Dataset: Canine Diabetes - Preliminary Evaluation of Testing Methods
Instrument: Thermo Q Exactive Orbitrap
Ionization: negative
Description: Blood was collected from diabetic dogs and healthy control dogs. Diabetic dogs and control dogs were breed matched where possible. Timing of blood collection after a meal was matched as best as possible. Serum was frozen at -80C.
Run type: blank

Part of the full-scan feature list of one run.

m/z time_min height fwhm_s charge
158.941 16.87 4.1e4 17 -
822.563 16.87 3.0e4 2 -
902.521 16.87 1.0e5 44 -
128.929 16.87 4.4e4 18 -
250.887 16.87 3.4e4 6 -
314.079 16.87 2.7e4 1 -
872.563 16.87 2.2e4 1 -
994.506 16.87 2.1e4 2 -
148.939 16.87 8.7e4 109 -
881.611 16.87 7.4e4 46 1
146.966 16.87 5.4e4 18 -
818.543 16.87 2.7e4 3 -
84.990 16.87 2.1e4 2 -
208.825 16.88 5.9e4 24 -
116.795 16.88 2.4e4 2 -
117.060 16.88 3.3e4 2 -
877.505 16.88 2.2e4 2 -
98.906 16.89 3.8e4 11 -
535.178 16.89 2.3e4 2 -
169.834 16.89 1.0e5 18 -
167.837 16.89 7.6e4 15 -
170.944 16.89 3.2e4 9 -
132.900 16.89 1.2e5 22 -
112.999 16.89 1.1e5 11 -
845.565 16.89 4.8e4 20 -
121.944 16.89 2.6e4 7 -
200.859 16.90 2.8e4 4 -
912.549 16.90 2.6e4 2 -
875.493 16.90 6.2e4 15 1
196.922 16.91 5.3e4 87 -
812.581 16.91 3.0e4 7 -
84.028 16.91 2.9e4 3 -
117.029 16.91 2.9e4 2 -
182.921 16.91 8.3e4 32 -
171.831 16.91 5.2e4 16 -
90.009 16.91 4.1e4 2 -
140.887 16.91 3.8e4 10 -
137.967 16.91 3.4e4 4 -
197.963 16.91 3.2e4 4 -
168.031 16.91 2.4e4 1 -
166.836 16.91 2.0e4 6 -
116.962 16.91 1.4e5 12 -
168.989 16.91 5.6e4 24 -
113.926 16.91 5.3e4 25 -
212.979 16.91 5.2e4 24 -
165.894 16.91 3.9e4 16 -
91.026 16.91 3.8e4 17 -
509.124 16.91 3.4e4 20 1
137.986 16.92 4.3e4 23 -
871.554 16.92 3.5e4 10 -
163.931 16.92 2.2e4 2 -
184.897 16.92 6.5e4 29 -
128.881 16.92 5.7e4 16 -
834.611 16.92 2.3e4 3 -
172.871 16.92 3.6e4 10 -
162.842 16.92 3.0e4 2 -
161.935 16.93 1.2e5 23 -
102.938 16.93 3.2e4 16 -
342.854 16.93 2.7e4 2 -
195.926 16.93 2.3e4 2 -
885.551 16.93 2.2e4 6 -
116.895 16.93 1.4e5 10 -
90.980 16.93 4.0e4 2 -
195.906 16.93 3.0e4 1 -
121.905 16.93 2.8e4 3 -
116.796 16.93 2.8e4 1 -
137.898 16.93 2.3e4 2 -
138.891 16.94 1.1e5 22 -
328.904 16.94 5.7e4 64 -
840.585 16.94 2.8e4 3 -
88.004 16.94 2.8e4 2 -
101.941 16.94 2.2e4 9 -
176.884 16.94 7.6e4 29 -
151.014 16.94 2.7e4 2 -
104.929 16.94 7.9e4 244 -
839.600 16.94 3.8e4 6 -
155.874 16.94 3.0e4 5 -
816.578 16.94 2.9e4 3 -
311.169 16.94 2.6e4 4 -
228.994 16.94 2.2e4 2 -
252.883 16.94 2.1e4 3 -
144.992 16.95 5.0e4 24 -
84.990 16.95 2.7e4 2 -
325.184 16.95 2.4e4 1 -
130.940 16.95 2.4e4 5 -
138.020 16.95 2.2e4 2 -
209.919 16.95 2.1e4 9 -
92.928 16.95 4.5e4 22 -
201.906 16.95 4.0e4 17 -
180.923 16.95 7.6e4 23 -
162.842 16.96 3.0e4 3 -
260.916 16.96 1.4e5 113 -
182.900 16.96 9.7e4 29 -
157.012 16.96 3.2e4 2 -
112.954 16.96 2.3e4 7 -
198.921 16.96 2.2e4 2 -
122.000 16.96 1.0e5 76 -
127.015 16.96 6.2e4 22 -
838.598 16.96 6.0e4 46 -
119.947 16.96 5.9e4 17 -
93.020 16.96 5.5e4 2 -
130.878 16.96 4.2e4 15 -
164.839 16.96 3.7e4 4 -
83.930 16.96 3.0e4 1 -
131.044 16.96 2.5e4 2 -
316.948 16.96 2.1e4 2 -
880.607 16.97 1.3e5 57 -
119.908 16.97 7.9e4 24 -
806.582 16.97 4.0e4 3 -
538.127 16.97 3.6e4 4 -
794.537 16.97 3.3e4 9 -
112.999 16.97 1.0e5 2 -
792.532 16.97 5.3e4 13 -
901.509 16.97 3.9e4 15 -
553.132 16.97 2.6e4 6 -
821.563 16.97 2.5e4 5 -
116.962 16.98 1.2e5 2 -
176.843 16.98 9.3e4 15 -
340.859 16.98 3.5e4 9 -
94.925 16.98 2.2e4 2 -
154.996 16.98 2.5e4 2 -
248.960 16.98 9.1e4 24 -
870.547 16.98 6.7e4 17 -
196.025 16.98 6.2e4 20 -
178.842 16.99 1.0e5 15 -
874.491 16.99 9.8e4 18 -
223.028 16.99 2.6e4 2 -
163.908 16.99 2.4e4 2 -
265.148 16.99 2.0e4 1 -
793.535 16.99 3.1e4 1 -
104.954 17.00 1.1e5 25 -
180.840 17.00 6.3e4 14 -
820.561 17.00 4.9e4 23 -
899.583 17.00 3.5e4 16 -
175.887 17.00 3.1e4 7 -
293.177 17.00 2.1e4 4 -
136.974 17.00 2.1e4 2 -
177.078 17.01 1.1e5 2 -
162.067 17.01 1.0e5 3 -
127.051 17.01 1.0e5 1 -
191.057 17.01 9.7e4 2 -
114.019 17.01 9.5e4 2 -
100.004 17.01 8.6e4 2 -
96.056 17.01 6.6e4 1 -
75.008 17.01 6.2e4 1 -
112.040 17.01 4.1e4 1 -
139.015 17.01 2.2e4 2 -
87.008 17.01 1.2e5 21 -
162.078 17.01 4.9e4 2 -
112.028 17.01 3.6e4 2 -
204.053 17.02 5.3e4 2 -
111.033 17.02 5.0e4 2 -
187.038 17.02 3.1e4 2 -
137.059 17.02 2.3e4 1 -
164.034 17.02 1.4e5 2 -
187.050 17.02 1.1e5 2 -
201.089 17.02 4.7e4 2 -
200.094 17.02 4.0e4 1 -
216.053 17.02 3.7e4 2 -
203.068 17.02 3.7e4 1 -
208.038 17.02 3.0e4 2 -
225.078 17.02 2.7e4 2 -
248.069 17.02 2.6e4 2 -
187.026 17.02 2.4e4 5 -
200.046 17.02 2.1e4 1 -
179.057 17.02 1.3e5 2 -
173.035 17.02 1.2e5 2 -
190.073 17.02 1.1e5 2 -
213.053 17.02 1.1e5 2 -
201.053 17.02 9.7e4 2 -
148.027 17.02 9.5e4 4 -
91.006 17.02 9.5e4 4 -
215.069 17.02 9.3e4 2 -
81.045 17.02 9.2e4 2 -
181.027 17.02 8.1e4 2 -
173.083 17.02 7.7e4 3 -
238.085 17.02 6.4e4 2 -
190.037 17.02 6.0e4 2 -
222.053 17.02 5.9e4 2 -
200.082 17.02 5.8e4 2 -
201.066 17.02 5.3e4 2 -
192.053 17.02 5.2e4 2 -
198.053 17.02 4.8e4 2 -
199.050 17.02 4.1e4 2 -
210.042 17.02 3.6e4 3 -
214.061 17.02 3.5e4 1 -
237.089 17.02 3.5e4 2 -
151.039 17.02 3.5e4 2 -
163.026 17.03 1.4e5 2 -
175.051 17.03 1.3e5 2 -
177.042 17.03 1.2e5 2 -
202.073 17.03 1.2e5 2 -
213.089 17.03 1.1e5 2 -
77.014 17.03 1.0e5 5 -
169.028 17.03 1.0e5 4 -
123.007 17.03 1.0e5 2 -
162.031 17.03 9.8e4 4 -
187.074 17.03 9.7e4 2 -
196.051 17.03 9.7e4 2 -
175.026 17.03 7.5e4 2 -
